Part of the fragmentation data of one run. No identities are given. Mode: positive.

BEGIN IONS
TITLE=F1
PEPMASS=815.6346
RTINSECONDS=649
146.981 9
184.073 100
184.119 3
185.074 7
607.557 3
613.553 2
630.553 4
753.531 3
754.573 2
759.530 10
760.527 4
811.594 3
812.609 9
813.615 5
END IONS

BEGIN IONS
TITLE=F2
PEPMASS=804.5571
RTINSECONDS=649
146.981 11
184.074 100
185.074 8
312.119 4
361.274 4
385.271 4
621.492 7
627.521 4
745.476 7
746.470 3
747.499 3
801.562 4
802.567 7
804.548 12
END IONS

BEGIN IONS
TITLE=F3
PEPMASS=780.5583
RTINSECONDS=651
146.981 26
164.993 6
184.073 100
339.297 4
361.272 5
389.309 9
575.506 7
597.492 13
598.497 5
599.505 4
721.484 17
722.491 5
723.491 4
780.558 21
END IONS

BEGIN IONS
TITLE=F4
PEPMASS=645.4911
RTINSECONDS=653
149.100 6
177.090 100
193.118 40
194.121 6
265.176 40
309.212 22
310.217 10
337.235 35
338.237 14
339.243 6
361.248 7
378.225 11
397.295 9
469.346 9
END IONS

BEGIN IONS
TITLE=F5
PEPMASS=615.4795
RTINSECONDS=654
177.089 100
178.090 8
179.104 4
193.119 46
207.132 6
265.176 8
309.203 16
337.234 30
338.234 6
355.244 5
469.348 21
470.351 7
497.383 10
498.372 4
END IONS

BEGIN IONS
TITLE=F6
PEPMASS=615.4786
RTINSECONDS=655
177.088 100
178.091 7
193.118 36
194.122 4
209.146 3
265.174 6
297.132 4
309.201 19
310.205 6
337.233 30
338.233 13
469.349 23
470.352 3
497.374 5
END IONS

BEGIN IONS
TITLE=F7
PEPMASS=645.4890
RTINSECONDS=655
177.088 100
178.091 18
190.123 13
193.116 12
265.177 25
309.201 25
310.203 7
332.216 12
337.232 24
378.226 12
406.222 15
469.350 17
470.356 7
518.343 9
END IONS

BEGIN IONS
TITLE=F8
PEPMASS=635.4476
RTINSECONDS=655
175.135 3
198.173 4
211.127 4
214.068 3
242.072 3
321.168 3
392.173 3
521.305 4
522.312 3
523.326 23
524.322 6
607.576 3
633.437 20
635.448 100
END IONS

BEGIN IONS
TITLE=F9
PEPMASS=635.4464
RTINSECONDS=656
123.041 3
125.016 4
143.063 3
151.078 4
195.063 8
266.280 4
391.280 6
409.175 10
521.305 6
523.327 6
633.438 31
633.545 5
633.579 4
635.450 100
END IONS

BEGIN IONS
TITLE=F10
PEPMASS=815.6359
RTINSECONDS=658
146.981 15
184.073 100
185.076 8
186.080 2
281.106 3
628.544 3
753.549 3
759.528 6
760.532 2
811.601 6
812.607 7
813.605 4
815.625 3
END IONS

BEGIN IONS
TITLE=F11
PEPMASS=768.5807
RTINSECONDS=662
120.967 3
124.999 2
146.981 6
164.006 3
184.073 100
563.533 3
625.518 4
629.554 3
707.498 5
709.510 10
710.513 2
711.506 3
766.569 5
768.581 11
END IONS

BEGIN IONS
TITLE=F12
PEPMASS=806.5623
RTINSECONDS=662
86.096 9
146.982 49
184.072 100
185.078 10
605.548 10
623.495 12
623.524 10
627.530 25
745.484 9
747.493 24
751.522 42
752.538 9
804.564 13
806.556 34
END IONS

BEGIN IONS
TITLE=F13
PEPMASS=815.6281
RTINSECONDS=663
146.982 10
184.072 100
185.075 6
629.550 4
635.534 5
752.519 4
753.534 5
754.540 7
755.495 3
759.523 10
811.607 7
812.609 13
813.614 5
815.626 3
END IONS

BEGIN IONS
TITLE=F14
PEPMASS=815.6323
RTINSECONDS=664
146.982 14
184.073 100
185.077 13
607.560 5
629.533 4
630.550 3
752.526 5
753.544 4
754.520 5
759.528 9
760.523 4
811.601 10
812.606 9
813.614 7
END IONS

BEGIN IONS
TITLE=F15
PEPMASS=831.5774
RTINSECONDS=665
86.097 6
125.070 4
146.983 5
184.073 100
185.076 9
223.979 4
361.277 6
653.531 4
772.504 8
775.561 7
828.574 7
828.675 5
829.556 7
831.574 22
END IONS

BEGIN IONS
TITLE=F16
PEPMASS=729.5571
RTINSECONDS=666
146.980 7
184.074 100
185.074 4
294.132 4
305.287 3
337.274 4
339.288 23
340.289 5
390.275 5
523.472 3
544.504 4
545.449 6
668.487 5
669.444 10
END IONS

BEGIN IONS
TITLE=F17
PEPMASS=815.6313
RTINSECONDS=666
146.981 14
184.073 100
185.078 7
629.543 4
752.529 6
753.539 6
754.536 10
755.494 5
759.531 12
760.532 3
811.599 5
812.608 12
813.618 5
815.641 4
END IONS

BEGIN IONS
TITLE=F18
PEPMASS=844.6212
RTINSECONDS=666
146.981 12
184.072 100
184.146 8
641.596 12
661.542 8
663.562 8
780.549 12
785.546 21
786.540 11
786.588 8
787.558 25
788.554 10
810.579 8
844.621 39
END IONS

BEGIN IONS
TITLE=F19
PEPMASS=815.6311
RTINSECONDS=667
146.981 12
184.073 100
185.076 6
635.532 4
747.492 3
752.509 4
753.533 3
754.535 4
759.529 10
760.528 4
811.589 5
812.604 10
813.617 7
815.626 4
END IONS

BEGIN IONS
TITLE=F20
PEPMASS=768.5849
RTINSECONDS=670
146.983 4
164.008 2
184.073 100
185.077 4
563.541 3
585.523 2
625.521 2
707.495 2
709.514 11
710.518 2
766.566 4
768.585 10
END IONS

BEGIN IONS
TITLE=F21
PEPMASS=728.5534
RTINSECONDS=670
146.982 19
164.011 11
184.073 100
239.092 22
257.102 11
265.256 8
294.129 10
339.289 43
544.498 8
546.458 9
587.548 7
669.440 16
682.492 10
726.532 8
END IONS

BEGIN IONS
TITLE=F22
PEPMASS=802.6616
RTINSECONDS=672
146.983 4
165.174 3
184.072 100
185.075 6
195.006 3
361.265 5
444.384 3
619.461 5
623.502 10
736.526 3
747.505 4
799.635 5
800.545 5
800.647 3
END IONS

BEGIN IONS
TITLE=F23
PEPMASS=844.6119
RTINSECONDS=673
146.983 15
184.072 100
263.225 8
639.572 10
663.579 17
758.567 10
780.538 11
782.520 7
785.545 33
787.562 22
788.552 8
788.593 9
789.557 10
841.661 8
END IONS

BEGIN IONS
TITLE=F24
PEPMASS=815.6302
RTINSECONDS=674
146.983 8
164.995 3
184.073 100
185.076 10
207.998 3
628.528 3
629.547 4
630.550 4
757.503 3
759.530 10
811.603 5
812.610 16
813.615 7
815.628 4
END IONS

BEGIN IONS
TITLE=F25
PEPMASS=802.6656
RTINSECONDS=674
113.057 3
146.982 10
164.988 4
184.074 100
185.075 16
389.308 3
619.472 3
623.503 18
745.473 3
747.478 6
747.519 5
757.514 6
799.647 5
800.651 8
END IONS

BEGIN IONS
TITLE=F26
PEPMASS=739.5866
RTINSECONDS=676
146.980 17
164.007 28
184.073 100
185.078 15
262.147 21
288.120 16
290.140 21
306.136 19
308.148 70
537.532 23
599.505 52
603.533 18
683.503 56
737.467 20
END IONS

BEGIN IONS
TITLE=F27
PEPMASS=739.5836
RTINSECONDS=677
146.982 15
184.071 43
251.088 14
262.143 20
288.121 14
306.128 13
308.148 95
309.148 9
310.152 9
599.497 12
681.483 22
683.487 20
697.469 12
737.474 100
END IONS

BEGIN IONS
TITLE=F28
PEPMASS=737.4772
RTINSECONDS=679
164.010 7
173.133 3
184.074 39
280.152 5
290.139 6
306.134 7
308.153 27
309.155 3
324.144 4
326.159 5
577.516 3
681.475 5
697.475 3
737.476 100
END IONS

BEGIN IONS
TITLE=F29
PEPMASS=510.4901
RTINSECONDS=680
93.070 6
123.118 5
135.118 5
210.061 6
224.240 17
234.223 5
236.239 56
237.254 5
252.270 5
254.258 6
264.269 100
265.269 16
282.293 7
492.525 5
END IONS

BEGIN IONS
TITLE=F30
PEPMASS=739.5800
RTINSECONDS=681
146.979 8
164.006 11
184.073 37
290.136 12
308.148 100
309.154 16
324.142 9
326.159 8
327.159 7
599.498 9
681.483 8
683.497 10
697.484 6
737.478 48
END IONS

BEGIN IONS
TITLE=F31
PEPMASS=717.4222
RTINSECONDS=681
107.086 4
184.074 100
193.162 3
241.200 5
242.200 3
283.263 4
312.191 3
339.296 4
364.167 3
497.274 19
498.285 5
577.517 37
578.526 13
717.424 4
END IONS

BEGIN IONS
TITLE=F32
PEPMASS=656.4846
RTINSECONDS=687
150.089 9
197.081 11
225.079 9
264.121 75
265.123 29
282.130 20
297.203 11
353.185 10
413.352 10
432.283 9
544.357 18
545.356 11
546.368 17
656.480 100
END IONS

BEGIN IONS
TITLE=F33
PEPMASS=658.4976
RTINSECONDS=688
115.966 3
190.123 4
225.073 7
269.188 3
321.121 4
432.235 8
544.357 16
545.370 5
546.380 6
547.375 9
656.487 52
656.557 4
656.830 3
658.500 100
END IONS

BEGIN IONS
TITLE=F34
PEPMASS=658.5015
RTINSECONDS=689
225.074 4
302.099 4
320.110 3
414.224 4
416.245 3
432.241 7
433.244 3
434.248 6
544.363 13
545.362 12
546.378 37
547.382 9
656.485 58
658.500 100
END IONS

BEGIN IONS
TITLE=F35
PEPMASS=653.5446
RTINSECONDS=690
130.169 5
165.089 5
190.120 7
225.074 7
262.106 40
263.109 5
264.122 100
265.129 23
280.122 10
282.129 41
283.145 7
295.194 5
392.249 5
544.356 11
END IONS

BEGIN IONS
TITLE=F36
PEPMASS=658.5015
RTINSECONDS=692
163.153 2
207.065 2
225.079 3
227.084 2
237.147 2
264.123 2
282.141 2
434.249 6
544.362 3
546.374 17
547.379 7
548.381 1
656.483 10
658.501 100
END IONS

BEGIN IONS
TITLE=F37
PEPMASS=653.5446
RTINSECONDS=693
165.118 4
190.117 7
191.124 5
192.139 23
201.177 4
225.075 5
236.133 17
258.104 4
262.108 8
264.121 100
265.123 22
282.135 31
350.231 4
544.363 4
END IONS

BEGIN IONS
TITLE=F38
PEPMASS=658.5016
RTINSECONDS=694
193.143 2
221.080 2
227.091 3
237.129 2
297.301 2
377.167 2
390.274 2
434.243 5
544.364 2
546.380 20
547.381 5
655.504 3
656.488 3
658.500 100
END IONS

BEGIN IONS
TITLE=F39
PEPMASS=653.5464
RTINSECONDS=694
165.126 4
192.138 6
192.171 3
218.112 4
236.130 11
238.143 6
253.129 3
254.139 6
262.112 3
264.124 100
265.139 9
266.122 3
282.133 22
339.220 3
END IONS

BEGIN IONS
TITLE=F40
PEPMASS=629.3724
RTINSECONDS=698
123.043 7
177.115 9
249.135 7
300.072 6
307.169 8
312.159 7
355.053 6
369.299 7
427.393 11
457.316 6
497.282 8
608.394 8
615.620 7
629.373 100
END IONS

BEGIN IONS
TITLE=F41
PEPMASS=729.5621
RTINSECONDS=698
146.984 11
184.072 100
228.087 9
265.250 8
337.274 9
339.290 39
340.297 17
424.275 10
545.464 14
666.524 9
667.534 10
668.518 15
669.448 11
727.545 9
END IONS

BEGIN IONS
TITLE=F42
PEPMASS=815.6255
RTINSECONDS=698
125.000 5
146.982 12
184.073 100
185.076 5
607.560 3
629.545 3
752.542 3
753.529 7
754.538 4
755.502 8
759.532 6
811.597 7
812.599 13
813.627 7
END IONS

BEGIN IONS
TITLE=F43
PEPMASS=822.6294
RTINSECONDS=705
146.983 17
184.073 100
184.120 9
241.084 8
305.155 6
335.147 6
529.350 6
649.478 7
681.536 5
682.523 5
682.586 6
756.633 5
END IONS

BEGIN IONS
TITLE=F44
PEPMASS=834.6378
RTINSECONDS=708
160.115 10
184.073 100
186.075 10
201.164 10
203.178 20
361.273 31
361.384 12
461.237 9
474.373 11
547.401 10
768.599 17
776.589 10
778.545 10
789.538 9
END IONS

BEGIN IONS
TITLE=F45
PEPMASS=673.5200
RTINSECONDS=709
177.088 100
178.092 4
193.117 22
194.119 8
265.176 38
293.142 5
311.156 4
337.234 71
338.235 20
409.292 9
425.328 14
497.378 13
498.382 5
670.490 4
END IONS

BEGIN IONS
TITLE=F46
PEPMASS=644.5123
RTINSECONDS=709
177.088 100
178.085 4
193.120 32
194.123 6
264.270 3
265.174 4
330.296 3
337.234 45
338.238 8
353.261 6
354.269 5
409.286 5
497.369 14
498.385 7
END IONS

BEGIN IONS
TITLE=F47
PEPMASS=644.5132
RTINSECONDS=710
177.089 100
178.091 13
193.119 39
194.121 14
209.152 5
219.129 2
337.234 48
338.239 15
353.268 2
356.250 2
497.334 2
497.380 31
498.387 8
END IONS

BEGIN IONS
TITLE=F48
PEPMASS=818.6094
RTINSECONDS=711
123.082 8
146.982 28
147.986 21
184.074 100
506.349 7
615.563 10
635.547 7
637.499 7
637.544 9
759.533 10
761.551 7
763.566 8
814.583 9
815.617 7
END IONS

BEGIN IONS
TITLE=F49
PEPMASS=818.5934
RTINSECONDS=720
123.079 5
146.982 6
164.005 4
184.072 100
615.560 5
635.540 8
755.500 5
759.520 14
760.536 8
761.537 10
814.590 5
815.574 5
815.636 5
816.555 4
END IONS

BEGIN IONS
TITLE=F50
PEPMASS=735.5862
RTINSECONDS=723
184.073 100
233.129 6
279.125 7
391.257 47
392.261 5
409.270 12
521.399 12
522.406 5
539.413 7
623.459 8
651.532 6
732.550 7
733.567 6
735.586 15
END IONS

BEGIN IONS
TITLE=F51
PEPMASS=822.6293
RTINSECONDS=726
184.072 100
185.074 16
235.126 7
513.277 5
529.378 5
532.374 5
607.429 7
761.535 10
762.542 10
763.556 15
764.568 10
765.572 8
768.586 6
820.615 11
END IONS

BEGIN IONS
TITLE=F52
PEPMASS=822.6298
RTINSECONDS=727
146.981 11
184.073 100
185.184 6
639.536 8
761.531 9
761.585 6
762.575 9
763.550 21
764.599 6
810.590 6
818.572 6
819.576 5
820.608 10
822.626 16
END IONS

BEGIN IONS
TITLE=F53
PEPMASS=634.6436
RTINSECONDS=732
266.287 26
267.291 14
268.300 100
269.302 19
286.305 10
296.301 7
349.350 9
405.192 7
523.378 7
586.523 8
614.615 12
616.632 25
617.639 10
631.561 7
END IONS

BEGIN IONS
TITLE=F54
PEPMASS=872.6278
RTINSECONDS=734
146.987 52
184.068 68
294.198 45
313.249 43
317.159 33
447.250 52
747.498 36
806.579 100
807.589 61
812.585 40
813.571 41
815.598 48
816.607 54
870.616 80
END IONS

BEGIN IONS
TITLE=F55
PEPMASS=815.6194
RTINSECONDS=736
146.982 15
184.074 100
185.071 6
207.997 4
629.547 4
752.534 4
753.547 7
754.538 4
755.493 9
759.524 7
811.602 6
812.614 12
813.622 5
815.615 4
END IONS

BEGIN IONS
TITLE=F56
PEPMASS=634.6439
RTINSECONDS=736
211.098 8
238.243 8
266.278 17
268.297 100
291.091 7
368.385 9
614.619 12
616.641 19
617.630 8
617.661 10
631.532 8
631.569 16
632.570 14
632.609 11
END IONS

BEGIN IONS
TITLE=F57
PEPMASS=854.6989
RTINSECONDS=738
164.013 4
174.079 5
184.074 100
184.110 4
185.076 6
186.082 4
278.192 4
557.447 4
784.597 4
785.598 4
790.528 6
851.663 6
852.690 10
854.701 13
END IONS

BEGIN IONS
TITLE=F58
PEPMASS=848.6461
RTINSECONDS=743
146.979 13
177.089 6
184.071 100
186.078 9
483.657 12
709.505 8
721.478 7
780.558 10
781.554 8
785.551 6
787.573 16
844.618 7
846.616 9
848.650 10
END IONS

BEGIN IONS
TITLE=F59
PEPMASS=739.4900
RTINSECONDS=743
85.099 7
146.981 15
164.008 8
164.991 10
184.070 13
279.266 14
537.518 22
538.528 9
577.508 9
599.526 7
683.495 45
684.493 15
697.473 7
739.489 100
END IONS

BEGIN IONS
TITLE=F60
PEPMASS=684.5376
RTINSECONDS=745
104.110 7
149.058 20
151.077 6
193.049 15
193.081 6
195.066 15
221.039 28
221.067 7
239.054 100
240.059 17
257.065 10
258.078 11
295.113 9
313.121 10
END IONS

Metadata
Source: Homo sapiens
MS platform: maXis
Clinical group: cystic fibrosis
Material: sputum
Extract: ethyl acetate and methanol
Method: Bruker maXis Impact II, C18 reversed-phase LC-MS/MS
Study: Longitudinal CF Sputum Samples
